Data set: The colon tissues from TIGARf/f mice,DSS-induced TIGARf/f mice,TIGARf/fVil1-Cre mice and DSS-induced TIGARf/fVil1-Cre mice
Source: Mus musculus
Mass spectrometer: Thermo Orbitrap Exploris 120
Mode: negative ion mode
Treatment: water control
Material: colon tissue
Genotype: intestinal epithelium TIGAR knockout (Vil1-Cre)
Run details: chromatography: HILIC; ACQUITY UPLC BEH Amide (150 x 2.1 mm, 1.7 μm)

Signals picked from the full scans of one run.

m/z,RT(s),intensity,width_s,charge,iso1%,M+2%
220.9769,198,1.1e6,3,1,6,40
321.0075,198,1.7e6,3,1,9,6
245.0214,198,1.4e6,4,-,-,-
197.8522,198,2.6e6,27,-,-,-
209.9491,199,4.0e6,27,1,14,14
202.0722,201,1.4e6,3,1,9,-
225.9267,201,1.4e6,13,1,4,-
243.8994,203,1.2e7,9,-,-,-
245.8948,203,4.4e6,9,-,-,-
216.8804,203,1.4e6,17,-,-,-
85.0043,205,1.3e6,4,-,-,-
85.0043,208,1.2e6,4,-,-,-
134.0473,209,4.1e6,3,1,5,-
286.0933,211,2.5e6,11,1,15,2
85.0043,212,1.6e6,3,-,-,-
304.1038,212,1.4e6,10,1,16,3
281.2486,215,1.3e6,4,1,21,-
367.0989,217,1.3e7,6,1,13,3
340.0798,217,3.5e6,8,1,13,30
428.0865,217,1.7e6,3,1,16,3
85.0043,217,1.3e6,5,-,-,-
255.2330,217,2.7e6,4,1,18,2
197.8522,220,1.6e6,7,1,7,60
195.8552,220,1.3e6,7,-,-,-
170.8332,221,8.9e6,7,1,4,66
168.8363,221,5.8e6,7,-,-,-
174.8287,221,2.4e6,6,-,-,-
243.0622,223,2.0e7,2,1,10,1
279.0389,223,8.7e6,2,1,10,32
306.0579,223,3.8e6,2,1,9,2
200.0564,223,2.3e6,2,1,8,2
122.9758,223,9.0e6,8,1,2,4
134.0472,224,2.2e6,3,1,6,-
266.0895,224,2.1e6,3,1,10,-
82.2775,225,1.5e6,1,-,-,-
85.0043,225,1.3e6,6,1,3,-
582.3776,226,3.0e6,3,1,33,8
82.2775,226,2.0e6,1,-,-,-
740.4925,226,4.1e7,3,1,42,10
713.4736,226,3.2e7,3,1,42,37
737.5181,226,1.5e7,3,1,43,11
801.4802,226,2.2e6,3,1,42,14
79.2754,226,1.6e6,3,-,-,-
720.5028,226,1.5e6,3,1,45,11
85.0043,227,1.6e6,3,1,2,-
87.0087,227,1.4e6,1,-,-,-
135.0313,228,1.1e7,2,1,6,-
146.9660,228,3.5e6,3,-,-,-
87.0088,228,1.7e6,4,-,-,-
554.3463,229,7.6e6,3,1,29,6
583.3810,231,7.3e6,3,1,21,3
85.0043,231,1.4e6,3,-,-,-
602.3464,231,1.2e6,3,1,35,-
565.3624,231,1.9e6,3,1,31,6
582.3775,232,2.4e7,3,-,-,-
580.3620,232,5.6e6,3,1,31,-
568.3621,232,1.1e6,3,1,32,7
170.8332,232,5.6e6,5,-,-,-
168.8362,232,3.7e6,5,-,-,-
172.8304,232,3.4e6,5,1,8,42
243.8993,232,1.9e6,2,-,-,-
578.3463,233,3.9e6,3,1,31,-
87.0087,233,1.6e6,4,-,-,-
537.3309,234,5.8e6,3,1,28,5
85.0043,234,1.3e6,4,-,-,-
554.3462,234,6.3e7,3,1,30,6
636.3492,234,1.6e6,3,1,33,9
480.3091,235,3.2e6,3,1,26,4
557.3208,235,1.9e6,3,1,27,5
530.3017,235,1.6e6,3,1,27,33
340.0798,235,1.4e6,14,1,15,34
462.2988,235,1.2e6,3,1,27,-
85.0043,236,1.3e6,4,-,-,-
540.3305,236,1.2e6,4,1,30,-
552.3306,236,1.3e6,3,1,31,-
243.8993,236,2.7e6,13,-,-,-
436.2830,237,2.5e6,3,1,21,4
209.9491,237,1.1e6,14,-,-,-
526.3151,238,1.2e6,3,1,30,56
524.2781,240,1.7e6,3,1,30,-
500.2780,241,4.0e6,3,1,29,-
367.0989,241,2.2e6,4,1,13,3
480.3095,241,3.1e6,2,1,25,4
478.2937,242,3.6e6,3,1,26,-
452.2779,244,3.5e6,2,1,24,4
195.8552,246,1.5e6,35,-,-,-
199.8499,246,1.1e6,35,-,-,-
85.0043,246,1.2e6,7,-,-,-
141.0170,256,3.8e6,14,-,-,-
161.0092,257,2.0e6,3,1,7,1
85.0043,257,1.4e6,11,-,-,-
166.0180,262,1.3e6,2,1,5,5
197.8522,262,1.9e6,35,-,-,-
188.0829,268,1.7e6,2,1,12,-
141.0169,268,4.3e6,15,-,-,-
85.0043,269,1.4e6,12,-,-,-
243.8993,271,3.6e6,1,-,-,-
255.8222,271,3.3e6,2,-,-,-
257.8192,271,3.1e6,2,-,-,-
219.8454,271,1.9e6,2,-,-,-
